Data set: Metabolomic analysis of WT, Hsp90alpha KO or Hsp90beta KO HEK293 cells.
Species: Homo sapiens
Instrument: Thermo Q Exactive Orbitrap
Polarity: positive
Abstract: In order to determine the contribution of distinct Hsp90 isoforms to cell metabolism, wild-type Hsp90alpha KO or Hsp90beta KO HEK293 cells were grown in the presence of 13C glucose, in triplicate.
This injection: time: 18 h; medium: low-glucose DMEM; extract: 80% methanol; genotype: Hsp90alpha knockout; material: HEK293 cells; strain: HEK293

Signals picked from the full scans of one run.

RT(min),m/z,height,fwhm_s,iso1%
6.52,86.096,5.3e5,5,-
6.58,86.096,3.2e6,5,-
6.58,83.060,2.6e6,22,-
6.62,105.042,4.8e5,12,-
6.64,124.087,7.0e5,32,-
6.64,108.081,6.0e5,18,-
6.68,212.095,1.6e6,57,-
6.68,114.091,7.8e5,7,-
6.70,204.123,1.7e7,16,11
6.70,86.096,1.0e7,7,6
6.70,206.129,7.0e6,16,7
6.70,102.128,3.6e6,31,-
6.70,130.159,2.1e6,15,-
6.70,132.096,1.4e6,12,4
6.70,176.065,8.0e5,16,-
6.70,132.095,4.4e5,10,12
6.72,132.107,1.5e6,14,-
6.72,173.128,1.4e6,16,10
6.72,342.169,1.1e6,13,14
6.72,134.106,8.3e5,11,8
6.72,133.099,6.5e5,13,5
6.74,81.045,1.2e6,6,-
6.74,132.097,1.2e6,14,5
6.74,132.108,4.8e5,16,-
6.76,108.081,6.0e5,8,-
6.76,130.086,4.8e5,18,6
6.78,74.096,5.3e5,22,-
6.80,81.045,1.4e6,7,-
6.80,186.112,4.6e5,17,14
6.87,74.096,5.2e5,6,-
6.89,118.086,3.7e7,15,6
6.89,176.139,1.8e6,16,8
6.89,81.045,1.2e6,10,-
6.89,235.165,4.3e5,8,13
6.91,140.068,2.8e6,13,5
6.93,264.081,7.8e5,21,-
6.97,137.046,1.4e6,18,8
6.97,461.210,5.9e5,10,21
6.97,477.175,5.5e5,10,17
6.97,483.192,4.6e5,11,24
6.99,220.118,2.3e7,14,10
6.99,242.099,1.5e7,16,9
6.99,291.069,1.1e6,21,12
6.99,202.107,7.7e5,14,10
6.99,299.091,4.6e5,18,14
7.01,124.087,6.3e5,7,-
7.03,132.106,1.1e6,21,-
7.03,389.159,6.7e5,17,14
7.03,133.099,5.9e5,8,-
7.05,86.096,1.2e7,19,6
7.05,114.091,7.6e5,24,-
7.07,132.102,1.8e8,16,7
7.09,133.099,6.4e5,10,-
7.09,105.042,5.0e5,46,-
7.11,342.169,1.0e6,15,15
7.11,198.087,1.0e6,12,9
7.11,271.096,4.9e5,21,17
7.19,102.128,4.0e6,32,-
7.25,171.076,6.4e5,14,8
7.27,178.086,6.2e5,12,13
7.33,102.128,3.9e6,6,-
7.44,249.061,7.8e5,17,12
7.44,159.091,4.5e5,16,11
7.46,205.097,1.2e7,15,12
7.46,188.070,7.4e6,15,12
7.50,150.058,5.5e7,14,6
7.50,133.032,7.1e6,14,6
7.50,102.128,3.9e6,12,-
7.50,83.060,2.4e6,14,-
7.50,74.096,5.5e5,20,-
7.52,104.053,1.1e6,15,4
7.54,194.022,6.6e5,17,6
7.54,105.042,4.3e5,66,13
7.58,74.096,5.5e5,24,-
7.60,141.066,1.2e6,13,6
7.62,102.128,4.0e6,10,-
7.84,165.051,8.4e5,104,-
7.92,72.081,1.2e6,5,-
7.98,72.081,2.8e6,5,-
7.98,74.096,5.9e5,9,-
7.98,314.138,4.5e5,11,19
8.00,108.081,7.0e5,71,-
8.02,119.089,3.0e6,16,2
8.04,118.086,5.3e7,16,0
8.04,130.159,2.6e6,84,-
8.04,83.060,1.6e6,11,-
8.04,81.045,1.1e6,12,-
8.04,312.122,5.1e5,11,20
8.06,70.065,1.7e6,6,-
8.06,116.066,7.6e5,11,-
8.08,124.087,6.2e5,67,-
8.10,108.081,8.0e5,28,-
8.12,116.071,1.2e8,16,0
8.12,117.074,7.8e6,16,7
8.12,70.065,1.9e6,5,7
8.12,138.052,7.8e5,10,8
8.12,120.084,5.1e5,7,16
8.14,102.128,4.8e6,18,-
8.14,170.092,2.5e6,18,10
8.14,160.034,9.9e5,16,7
8.14,255.065,5.4e5,15,10
8.21,398.123,6.3e5,9,16
8.23,124.087,6.3e5,28,-
8.23,324.086,4.4e5,12,17
8.25,102.128,4.8e6,19,-
8.31,141.066,7.4e5,19,7
8.31,174.014,7.2e5,20,6
8.33,303.056,5.0e5,19,13
8.47,136.076,6.0e5,5,-
8.49,83.060,2.3e6,5,-
8.49,182.048,4.5e5,18,6
8.52,81.045,1.0e6,7,-
8.54,162.112,7.2e7,13,8
8.54,160.133,4.0e6,13,8
8.56,104.107,7.5e6,4,-
8.56,83.060,2.3e6,15,-
8.56,74.096,7.4e5,32,5
8.56,184.094,5.1e5,13,8
8.58,130.159,2.8e6,28,-
8.58,162.119,4.2e5,16,-
8.60,146.117,1.1e7,12,8
8.60,211.069,6.0e5,20,8
8.62,104.107,2.9e7,6,0
8.62,265.111,5.1e6,13,12
8.62,80.049,4.3e5,43,-
8.64,226.045,1.0e6,17,9
8.68,182.081,4.4e7,16,10
8.68,136.076,5.5e6,16,8
8.68,165.054,4.8e6,16,11
8.68,181.028,3.0e6,193,7
8.68,122.081,1.7e6,17,7
8.68,105.110,1.6e6,10,2
8.68,123.044,7.0e5,15,12
8.68,147.044,6.6e5,9,11
8.70,144.102,7.5e5,16,7
8.72,86.096,2.2e6,5,-
8.72,234.077,6.3e5,46,8
8.72,263.146,5.8e5,32,12
8.72,105.042,4.7e5,58,6
8.74,222.055,1.6e6,190,10
8.74,81.045,1.0e6,53,-
8.74,367.081,6.0e5,12,16
8.76,86.096,5.2e6,9,-
8.76,173.092,7.6e5,11,8
8.78,102.128,4.6e6,12,-
8.78,100.112,6.1e5,14,7
8.78,241.049,6.0e5,128,9
8.80,192.024,1.2e6,19,6
8.80,165.051,8.8e5,35,-
8.80,206.077,4.6e5,190,-
8.84,86.096,5.6e6,10,6
8.84,102.128,4.5e6,6,-
8.88,139.050,5.5e5,14,8
8.93,170.092,1.5e6,15,10
8.97,102.128,4.6e6,6,-
9.01,157.061,6.1e5,17,7
9.01,175.108,5.5e5,14,8
9.03,102.128,4.4e6,5,-
9.06,277.089,4.6e5,18,9
9.08,205.068,4.6e5,18,6
9.21,385.128,2.0e6,17,16
9.21,127.050,5.9e5,13,5
9.21,407.110,5.0e5,15,17
9.27,104.071,1.7e6,32,5
9.34,210.017,6.0e5,14,5
9.36,166.053,8.0e6,13,5
9.36,188.035,2.7e6,13,5
9.52,280.091,4.4e6,10,8
9.54,132.067,4.5e6,11,7
9.54,411.161,5.9e5,7,12
9.56,132.071,2.0e6,7,-
9.56,542.231,5.8e5,10,19
9.58,133.074,3.4e6,7,-
9.58,83.060,2.2e6,25,-
9.58,261.120,5.3e5,18,-
9.60,258.110,1.9e7,17,9
9.60,389.179,3.0e6,14,14
9.60,120.065,1.2e6,5,-
9.60,80.049,4.8e5,10,-
9.62,118.086,8.3e5,14,-
9.62,678.335,5.4e5,13,-
9.62,651.318,5.4e5,11,25
9.62,520.248,4.6e5,12,21
9.64,525.285,3.8e6,10,21
9.64,90.055,1.4e6,10,-
9.66,83.060,2.5e6,19,-
9.66,656.354,6.4e5,8,26
9.66,394.215,4.8e5,12,9
9.68,102.128,5.2e6,36,-
9.68,132.071,3.2e6,11,-
9.68,809.405,4.8e5,12,34
9.70,102.055,1.2e6,5,-
9.72,263.146,4.8e7,14,8
9.72,416.197,9.6e5,16,14
9.72,264.143,8.8e5,16,-
9.72,114.066,6.9e5,27,-
9.72,74.096,6.8e5,34,-
9.72,547.267,4.6e5,14,30
9.74,121.069,2.2e6,5,-
9.74,285.128,1.8e6,19,10
9.76,132.077,4.1e8,23,5
9.76,90.055,9.0e6,6,-
9.76,133.074,4.6e6,15,5
9.76,136.048,1.2e6,20,-
9.76,260.135,1.1e6,8,6
9.78,154.058,4.7e6,25,-
9.78,145.984,4.6e5,9,-
9.80,287.146,7.3e5,12,14
9.80,161.092,5.2e5,13,-
9.82,120.065,7.6e7,13,0
9.82,129.066,1.3e7,13,5
9.82,102.055,4.5e6,14,5
9.82,93.065,3.8e6,9,-
9.82,121.069,3.1e6,11,14
9.82,74.060,2.9e6,11,3
9.82,132.081,2.5e6,24,-
9.82,132.101,1.3e6,23,-
9.82,132.085,6.9e5,18,-
9.82,156.069,5.2e5,5,-
9.84,90.055,1.2e7,12,4
9.84,118.086,1.0e6,13,-
9.84,81.045,9.9e5,24,-
9.84,164.029,8.9e5,9,-
9.84,200.040,6.2e5,8,-
9.84,396.128,5.2e5,8,-
9.86,156.077,8.8e7,14,7
9.86,178.058,4.2e6,9,6
9.86,130.159,3.0e6,104,-
9.86,110.071,2.1e6,10,8
9.86,110.027,1.2e6,4,-
9.88,93.065,3.9e6,13,-
9.88,157.074,1.0e6,14,-
9.90,125.071,6.4e5,34,-
9.90,156.083,6.3e5,14,-
9.90,156.082,4.4e5,15,-
9.92,291.021,4.3e5,7,-
9.94,146.092,2.8e6,12,-
9.94,269.039,1.6e6,10,8
9.96,247.057,2.2e6,11,8
9.96,344.088,1.5e6,8,13
9.96,356.077,6.1e5,8,-
9.96,196.073,6.0e5,14,8
9.98,132.067,8.1e5,8,-
10.00,110.027,1.3e7,13,2
10.02,322.106,5.4e6,12,12
10.02,92.016,5.4e5,13,-
10.04,235.041,1.3e6,12,4
10.04,74.060,8.9e5,13,-
10.06,163.133,1.8e6,112,-
10.06,128.018,1.4e6,5,-
10.08,133.074,1.1e6,6,-
10.08,485.070,8.5e5,10,14
10.08,229.118,6.2e5,17,-
10.08,610.084,5.7e5,7,23
10.10,84.044,2.2e6,4,-
10.10,349.117,8.2e5,7,14
10.10,361.182,8.2e5,11,16
10.10,74.096,6.5e5,40,-
10.10,773.076,5.9e5,21,22
10.12,270.127,6.4e5,9,-
10.12,245.080,5.6e5,12,-
10.12,251.123,4.9e5,15,-
10.12,523.047,4.7e5,25,-
10.12,184.073,4.7e5,17,-
10.12,264.107,4.6e5,12,-
10.12,126.018,4.6e5,9,-
10.14,360.149,6.3e5,12,-
10.14,88.112,5.0e5,220,-
10.16,126.022,8.0e7,14,2
10.16,102.128,5.7e6,39,-
10.16,167.048,5.2e6,14,4
10.16,251.036,4.2e6,13,4
10.16,143.048,2.9e6,14,-
10.16,83.060,2.2e6,15,-
10.16,501.066,1.1e6,9,14
10.16,626.080,7.6e5,9,18
10.16,376.050,7.3e5,11,-
10.16,215.069,4.4e5,18,-
10.18,785.077,5.6e5,13,-
10.20,130.044,2.1e6,11,-
10.20,130.043,7.4e5,11,-
10.20,147.066,6.9e5,16,-
10.20,127.021,6.8e5,14,-
10.20,783.080,5.5e5,13,-
10.22,84.044,6.7e6,9,5
10.22,147.064,6.9e5,13,-
10.24,522.120,1.0e6,16,8
10.24,787.073,4.7e5,13,-
10.24,552.059,4.6e5,15,-
10.24,499.056,4.4e5,18,-
10.26,147.076,6.5e8,18,6
10.26,130.050,2.9e8,18,5
10.26,171.076,2.0e7,20,7
10.26,713.066,6.8e6,20,10
10.26,711.069,6.1e6,19,11
10.26,148.073,5.2e6,18,5
10.26,288.138,4.5e6,24,-
10.26,101.071,3.5e6,18,-
10.26,282.118,3.4e6,24,13
10.26,717.060,3.1e6,20,-
10.26,338.049,1.6e6,20,-
10.26,131.047,1.0e6,16,-
10.26,293.145,1.0e6,15,10
10.26,167.679,1.0e6,13,-
10.26,336.053,8.4e5,20,-
10.26,707.075,7.6e5,16,-
10.26,446.053,7.3e5,19,-
10.26,115.817,6.9e5,13,-
10.26,177.043,5.8e5,21,-
10.26,647.134,5.2e5,9,-
10.26,192.934,4.9e5,19,-
10.26,448.050,4.6e5,21,-
10.26,122.096,4.4e5,650,-
10.26,721.054,4.3e5,19,-
10.28,709.072,2.7e6,20,11
10.28,719.057,1.3e6,20,-
10.30,84.044,6.7e6,12,5
10.30,132.102,2.8e6,26,-
10.30,340.047,1.2e6,21,-
10.30,383.121,9.1e5,19,-
10.30,166.086,6.3e5,5,-
10.30,444.056,5.6e5,21,-
10.30,398.033,5.3e5,30,-
10.30,150.058,5.1e5,7,-
10.30,342.044,4.9e5,22,-
10.32,147.071,4.0e6,20,-
10.32,118.086,2.9e6,8,-
10.32,147.071,2.5e6,11,-
10.32,104.070,2.0e6,15,-
10.32,130.045,1.9e6,13,-
10.32,130.046,1.1e6,9,-
10.32,179.040,6.3e5,20,-
10.34,380.112,7.4e5,19,18
10.35,131.053,1.0e7,6,-
10.37,83.060,2.0e6,7,-
10.39,120.065,5.2e6,7,-
10.39,118.086,2.8e6,11,6
10.43,76.039,1.0e7,4,-
10.45,148.004,1.5e6,18,-
10.45,117.066,1.4e6,5,10
10.45,201.054,1.0e6,9,-
10.45,169.986,7.2e5,9,-
10.45,130.046,6.4e5,9,-
10.49,170.057,4.1e7,15,5
10.49,120.065,5.0e6,7,-
10.49,169.058,2.0e6,19,-
10.49,104.070,1.8e6,17,-
10.49,318.129,1.1e6,13,14
10.49,155.042,1.1e6,11,-
10.51,76.039,3.5e7,7,0
10.51,133.061,1.6e7,12,6
10.51,117.066,3.1e6,11,4
10.51,324.149,1.4e6,14,7
10.51,77.043,1.1e6,12,-
10.51,316.126,8.5e5,11,15
10.51,192.039,4.3e5,9,-
10.53,83.060,2.3e6,12,-
10.53,227.114,1.3e6,15,13
10.53,114.091,1.0e6,259,-
10.53,339.108,6.0e5,9,13
10.55,76.039,3.5e7,7,0
10.55,118.086,2.0e6,11,-
10.55,332.561,1.3e6,14,27
10.55,248.035,1.0e6,12,-
10.55,789.130,6.7e5,14,29
10.61,106.050,1.8e7,5,-
10.61,664.115,1.4e7,15,27
10.61,83.060,2.4e6,6,-
10.61,669.132,1.4e6,15,24
10.61,81.045,1.0e6,54,-
10.61,73.789,5.6e5,15,-
10.63,686.097,9.4e5,19,-
10.65,216.063,2.1e6,13,6
10.65,323.144,7.9e5,14,-
10.65,136.062,6.5e5,25,-
10.67,291.118,5.8e5,21,-
10.69,315.149,3.2e7,13,6
10.69,309.129,2.5e7,13,13
10.69,314.145,1.8e6,13,-
10.69,147.071,7.9e5,14,-
10.69,297.138,7.1e5,21,-
10.71,212.095,3.1e6,26,-
10.71,88.039,1.2e6,13,5
10.71,123.055,1.0e6,77,9
10.71,258.128,1.0e6,18,-
10.71,231.064,5.6e5,14,11
10.73,337.131,2.5e6,11,6
10.73,252.107,7.9e5,17,11
10.75,106.050,4.2e7,11,5
10.75,102.128,4.4e6,9,-
10.75,109.060,2.3e6,11,-
10.77,176.103,1.2e7,9,6
10.77,331.111,2.6e6,11,13
10.77,289.048,5.3e5,17,-
10.79,159.076,3.2e6,9,6
10.79,272.079,1.0e6,9,10
10.79,399.144,9.5e5,13,19
10.79,198.085,7.3e5,7,-
10.81,278.100,1.2e6,9,-
10.81,266.094,1.2e6,7,-
